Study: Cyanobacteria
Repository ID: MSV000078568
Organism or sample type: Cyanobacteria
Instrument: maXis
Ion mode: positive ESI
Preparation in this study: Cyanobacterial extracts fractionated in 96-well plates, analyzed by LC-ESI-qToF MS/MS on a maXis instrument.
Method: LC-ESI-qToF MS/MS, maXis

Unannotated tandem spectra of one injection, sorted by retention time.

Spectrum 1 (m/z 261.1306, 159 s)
181.080=63; 184.033=61; 185.077=64;
185.111=106; 200.925=61; 203.071=68;
206.149=63; 219.041=77; 219.097=129;
220.105=96; 226.964=64; 234.040=67;
249.002=64; 261.131=1000

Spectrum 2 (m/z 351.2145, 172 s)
151.077=64; 153.097=64; 166.052=73;
171.085=73; 206.126=65; 228.083=66;
274.075=77; 275.085=66; 289.102=65;
301.118=70; 315.191=89; 324.900=66;
349.188=232; 351.213=1000

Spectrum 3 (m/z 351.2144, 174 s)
205.136=58; 233.073=43; 273.104=38;
275.088=36; 275.140=37; 281.131=56;
313.082=37; 331.188=70; 333.180=38;
335.139=40; 349.095=43; 349.123=45;
349.192=153; 351.213=1000

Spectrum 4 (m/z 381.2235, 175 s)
79.020=48; 94.077=55; 223.093=79;
245.055=56; 273.199=50; 281.045=49;
295.086=56; 326.136=50; 334.655=53;
336.124=58; 354.676=49; 361.189=56;
379.210=315; 381.223=1000

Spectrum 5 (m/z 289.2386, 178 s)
103.938=93; 104.109=89; 113.024=83;
119.059=85; 131.083=148; 150.102=155;
157.110=83; 160.129=88; 166.161=140;
173.002=85; 177.133=91; 192.148=115;
257.088=96; 289.240=1000

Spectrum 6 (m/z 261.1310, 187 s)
156.982=87; 157.104=97; 175.083=79;
203.077=79; 209.107=87; 212.054=96;
219.099=94; 222.112=103; 225.123=79;
228.074=79; 238.980=81; 245.195=85;
259.118=132; 261.131=1000

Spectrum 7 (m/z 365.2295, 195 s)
227.165=25; 238.116=24; 239.090=48;
279.120=162; 280.125=34; 294.214=21;
332.187=24; 335.225=22; 347.214=21;
349.191=23; 350.198=19; 363.177=62;
363.212=43; 365.230=1000

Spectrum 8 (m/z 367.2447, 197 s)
163.077=48; 193.048=46; 235.067=48;
239.087=179; 249.109=46; 267.040=46;
279.118=254; 280.125=51; 319.150=72;
347.216=57; 350.212=62; 365.131=55;
365.230=338; 367.244=1000

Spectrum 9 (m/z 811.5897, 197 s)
133.993=39; 173.056=38; 205.079=32;
209.137=34; 357.105=33; 372.196=32;
475.265=34; 484.155=37; 633.150=34;
653.346=39; 744.285=34; 809.417=44;
809.575=103; 811.591=1000

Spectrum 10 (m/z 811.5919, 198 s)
137.095=7; 286.206=8; 318.699=8;
347.252=7; 355.729=8; 378.261=9;
396.779=7; 405.785=7; 808.584=16;
809.084=8; 809.302=8; 809.572=37;
810.085=11; 811.588=1000

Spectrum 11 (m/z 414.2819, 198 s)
109.102=65; 123.116=60; 180.112=79;
387.769=53; 396.272=265; 396.767=130;
397.268=107; 398.284=52; 405.276=401;
405.776=192; 406.280=75; 409.229=70;
412.200=55; 414.278=1000

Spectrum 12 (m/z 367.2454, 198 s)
123.118=38; 151.115=35; 209.084=39;
217.100=34; 239.086=148; 240.092=47;
280.134=31; 303.080=40; 331.185=37;
349.195=48; 352.123=34; 364.841=32;
365.221=128; 367.243=1000

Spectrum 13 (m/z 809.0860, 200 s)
305.705=130; 341.209=126; 352.717=352;
354.229=126; 368.734=130; 396.267=492;
396.773=196; 397.269=186; 405.275=727;
405.781=186; 414.281=1000; 414.780=682;
415.287=196; 809.080=866

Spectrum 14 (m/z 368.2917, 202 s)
209.086=657; 235.165=586; 239.085=536;
239.108=579; 240.117=472; 258.036=415;
267.121=936; 275.206=622; 331.196=772;
332.274=415; 341.267=515; 344.749=493;
349.205=429; 366.194=1000

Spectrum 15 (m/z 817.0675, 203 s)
131.092=31; 681.536=35; 789.604=85;
812.589=401; 813.597=1000; 813.684=32;
814.597=305; 817.065=65

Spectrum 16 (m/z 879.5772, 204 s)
375.200=87; 387.184=94; 445.235=96;
499.277=105; 787.518=122; 811.590=1000;
812.593=565; 813.609=230; 814.589=87;
827.547=89; 829.555=120; 832.554=150;
874.598=120; 879.575=427

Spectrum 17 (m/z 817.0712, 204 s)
343.271=34; 627.506=31; 645.521=39;
664.545=42; 789.612=87; 790.604=38;
812.593=545; 813.596=1000; 814.596=399;
817.064=89

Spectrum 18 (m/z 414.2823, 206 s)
209.083=40; 223.062=27; 296.201=47;
299.213=27; 362.236=26; 393.194=32;
396.271=141; 396.774=80; 397.265=41;
405.276=269; 405.779=134; 406.278=52;
411.207=36; 414.281=1000

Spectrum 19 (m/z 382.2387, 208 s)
143.152=39; 165.818=35; 219.138=35;
260.198=54; 295.137=64; 300.060=36;
303.053=37; 318.237=103; 319.243=52;
326.125=37; 337.165=35; 344.739=41;
365.222=36; 382.238=1000

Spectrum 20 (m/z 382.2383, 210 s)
176.104=29; 184.125=21; 252.133=47;
260.199=22; 266.910=21; 293.129=32;
298.814=22; 307.131=23; 318.239=157;
319.245=29; 335.158=32; 353.237=27;
379.203=27; 382.239=1000

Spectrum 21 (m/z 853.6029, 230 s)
127.040=68; 197.131=57; 249.904=63;
289.159=64; 369.918=76; 391.720=63;
437.190=1000; 438.199=179; 439.200=76;
459.189=57; 567.210=85; 793.563=66;
830.445=61; 853.597=520

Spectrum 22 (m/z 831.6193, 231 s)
135.119=72; 149.133=66; 189.162=70;
203.182=94; 437.192=201; 438.197=213;
627.507=85; 753.621=74; 771.598=69;
795.603=70; 796.597=70; 813.612=181;
814.605=146; 831.620=1000

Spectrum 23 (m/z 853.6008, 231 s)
437.191=1000; 438.193=389; 439.199=75;
567.203=51; 793.579=71; 853.598=279

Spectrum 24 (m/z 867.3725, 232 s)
122.958=54; 223.142=49; 299.199=48;
324.148=51; 379.023=59; 435.314=50;
437.194=125; 453.166=1000; 454.169=314;
455.165=128; 456.174=74; 457.276=47;
644.630=47; 827.392=47

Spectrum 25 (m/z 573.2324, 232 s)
270.987=86; 347.145=80; 373.145=82;
399.200=88; 419.200=82; 435.282=158;
436.311=83; 437.191=226; 438.190=99;
443.181=82; 444.194=82; 515.889=93;
570.311=120; 573.231=1000

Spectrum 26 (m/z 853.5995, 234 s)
101.005=51; 187.107=52; 307.200=54;
437.190=112; 501.864=56; 507.116=83;
553.244=60; 567.216=104; 573.232=66;
786.547=52; 793.570=99; 794.567=69;
850.594=52; 853.600=1000

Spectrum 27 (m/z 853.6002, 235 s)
158.964=31; 159.081=36; 275.204=31;
347.230=31; 417.779=28; 465.201=29;
467.741=28; 544.761=28; 580.829=28;
688.929=36; 735.305=30; 793.567=51;
850.589=31; 853.601=1000

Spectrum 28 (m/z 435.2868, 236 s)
166.103=119; 189.119=165; 219.120=117;
310.685=117; 333.389=130; 347.234=113;
361.171=113; 387.255=139; 396.267=276;
396.775=161; 405.275=344; 426.280=202;
426.785=148; 435.286=1000

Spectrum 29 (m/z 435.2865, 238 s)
215.126=95; 382.117=104; 389.168=192;
392.020=95; 393.219=102; 396.270=150;
397.274=107; 404.079=112; 405.275=224;
405.779=154; 406.273=100; 418.198=133;
422.213=102; 435.284=1000

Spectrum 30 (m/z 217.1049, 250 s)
100.025=133; 126.055=139; 139.079=139;
148.059=137; 148.078=139; 160.075=157;
166.024=129; 166.070=250; 175.088=216;
184.100=137; 190.114=126; 211.067=198;
215.122=139; 217.105=1000

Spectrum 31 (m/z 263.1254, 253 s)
126.062=140; 147.113=80; 156.890=88;
167.968=84; 174.066=116; 179.962=96;
184.026=108; 197.954=134; 218.102=104;
223.062=94; 229.070=80; 244.133=106;
261.028=98; 261.131=1000

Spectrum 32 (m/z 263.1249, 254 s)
100.073=110; 107.064=108; 159.117=94;
169.022=98; 183.960=112; 191.106=98;
192.147=118; 199.168=96; 205.130=98;
213.916=106; 223.106=91; 261.131=1000;
261.242=110; 263.123=142

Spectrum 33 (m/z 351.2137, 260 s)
182.088=76; 211.089=110; 223.094=1000;
224.099=82; 263.124=97; 291.181=80;
305.216=137; 315.188=77; 333.211=114;
334.218=86; 341.130=77; 349.187=227;
349.240=71; 351.213=344

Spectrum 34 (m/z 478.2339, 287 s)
156.920=32; 165.056=49; 226.955=27;
343.192=31; 356.184=29; 391.205=25;
404.859=31; 409.695=29; 414.272=27;
423.674=26; 444.677=27; 475.243=26;
476.326=37; 478.233=1000

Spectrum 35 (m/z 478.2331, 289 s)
453.260=5; 476.291=6; 478.235=1000

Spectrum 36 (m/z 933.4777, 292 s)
478.233=1000; 479.235=326; 480.229=312;
481.236=98

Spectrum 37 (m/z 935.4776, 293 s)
478.233=1000; 479.236=339; 480.231=448;
481.233=145

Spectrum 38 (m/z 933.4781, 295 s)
478.234=1000; 479.236=250; 480.231=236;
481.231=76

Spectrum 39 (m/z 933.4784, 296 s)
478.233=1000; 479.235=311; 480.231=353;
481.235=90

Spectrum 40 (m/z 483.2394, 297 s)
480.231=1000; 481.234=504; 483.236=30

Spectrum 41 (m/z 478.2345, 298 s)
475.215=10; 478.235=1000

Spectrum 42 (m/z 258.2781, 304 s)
145.100=63; 169.994=61; 184.936=74;
199.953=86; 205.978=66; 207.175=119;
211.212=75; 216.911=60; 240.145=76;
249.150=74; 253.232=78; 256.259=86;
256.301=104; 258.279=1000

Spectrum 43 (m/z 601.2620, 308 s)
228.974=68; 270.987=135; 282.758=53;
293.092=58; 313.279=71; 396.279=72;
421.260=57; 442.731=63; 444.887=70;
449.934=58; 512.328=62; 583.407=57;
593.744=55; 601.259=1000

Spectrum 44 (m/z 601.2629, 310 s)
139.072=67; 155.105=69; 171.127=66;
201.972=64; 270.988=158; 313.275=72;
323.213=76; 370.148=70; 435.695=112;
459.168=67; 463.224=79; 487.342=66;
599.242=72; 601.261=1000

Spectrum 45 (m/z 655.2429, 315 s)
222.181=78; 250.180=1000; 251.183=266;
362.102=66; 363.265=843; 364.265=228;
364.377=58; 441.288=91; 476.349=434;
477.350=233; 478.348=67; 522.951=66;
567.912=59; 655.238=157

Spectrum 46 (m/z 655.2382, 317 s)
93.064=79; 222.185=122; 250.179=1000;
251.180=203; 278.112=78; 313.282=77;
336.689=77; 351.265=78; 363.263=762;
364.269=204; 476.342=360; 477.349=103;
553.208=82; 637.419=82

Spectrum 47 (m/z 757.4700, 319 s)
131.067=20; 148.005=23; 163.113=20;
298.219=20; 305.261=20; 437.126=21;
450.864=22; 592.180=23; 651.140=22;
666.938=22; 667.385=21; 752.510=27;
754.518=28; 757.471=1000

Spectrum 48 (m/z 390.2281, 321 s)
149.025=79; 155.095=44; 167.030=46;
199.123=46; 211.023=49; 211.860=48;
225.048=46; 255.087=48; 265.163=46;
333.151=55; 357.157=56; 387.219=114;
387.729=98; 390.229=1000

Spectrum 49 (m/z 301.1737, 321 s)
119.089=69; 145.095=74; 164.200=97;
182.962=97; 213.093=70; 221.024=66;
221.095=83; 240.221=75; 249.150=69;
263.125=77; 289.203=89; 299.130=70;
299.271=64; 301.175=1000

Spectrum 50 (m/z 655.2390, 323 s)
250.174=108; 523.200=115; 523.212=213;
524.192=119; 525.215=136; 539.229=284;
540.236=128; 551.221=100; 552.230=108;
553.207=271; 554.208=102; 568.229=273;
569.234=225; 655.239=1000

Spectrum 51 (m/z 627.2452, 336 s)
174.029=118; 211.067=105; 312.259=105;
430.907=105; 478.194=114; 504.188=105;
539.233=129; 542.279=125; 568.221=196;
577.221=108; 609.218=135; 623.236=120;
625.392=800; 627.245=1000

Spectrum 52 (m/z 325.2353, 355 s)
181.129=76; 209.113=69; 214.910=60;
267.268=62; 270.136=71; 276.138=64;
277.198=71; 283.151=73; 285.279=106;
286.292=123; 304.128=86; 323.231=63;
323.263=63; 325.235=1000

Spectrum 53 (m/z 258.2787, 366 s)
92.928=57; 97.099=56; 109.100=44;
112.920=62; 122.059=52; 123.119=50;
158.928=43; 165.163=43; 229.070=52;
238.221=50; 239.145=45; 256.263=105;
256.299=399; 258.279=1000

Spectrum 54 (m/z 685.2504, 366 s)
260.977=103; 353.271=92; 435.089=91;
462.838=86; 565.214=372; 566.219=118;
570.790=76; 583.216=126; 584.221=78;
598.241=606; 600.246=124; 643.347=79;
683.433=512; 685.250=1000

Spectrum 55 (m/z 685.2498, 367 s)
158.041=101; 215.924=107; 244.099=125;
371.072=101; 553.242=160; 565.209=449;
566.211=128; 567.218=202; 598.243=447;
599.239=123; 600.237=180; 661.911=105;
683.434=927; 685.250=1000

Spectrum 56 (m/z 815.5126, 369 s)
129.986=87; 262.932=87; 263.055=75;
308.989=99; 309.017=82; 347.019=78;
391.043=70; 398.251=87; 459.232=73;
583.071=85; 639.441=75; 673.362=80;
749.458=82; 815.517=1000

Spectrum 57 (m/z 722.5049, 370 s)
121.071=258; 121.098=323; 133.092=361;
135.094=335; 184.071=284; 246.190=374;
247.059=445; 361.190=290; 381.025=329;
469.331=335; 662.792=271; 705.464=516;
719.368=329; 722.504=1000

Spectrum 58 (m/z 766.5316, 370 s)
96.934=365; 133.090=431; 134.101=314;
211.131=365; 226.953=350; 247.200=350;
248.204=328; 285.227=387; 291.230=394;
362.928=321; 624.716=358; 663.309=307;
732.932=350; 766.531=1000

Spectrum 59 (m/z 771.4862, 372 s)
315.036=35; 421.118=29; 551.284=26;
569.171=30; 572.832=23; 590.781=24;
610.462=25; 622.311=30; 635.136=27;
651.237=27; 688.831=24; 706.412=28;
768.526=39; 771.487=1000

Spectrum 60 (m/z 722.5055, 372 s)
133.086=199; 155.004=216; 159.117=259;
165.094=220; 186.091=208; 226.955=225;
247.203=356; 289.255=233; 291.232=331;
416.101=191; 491.269=292; 649.192=199;
654.634=271; 722.503=1000
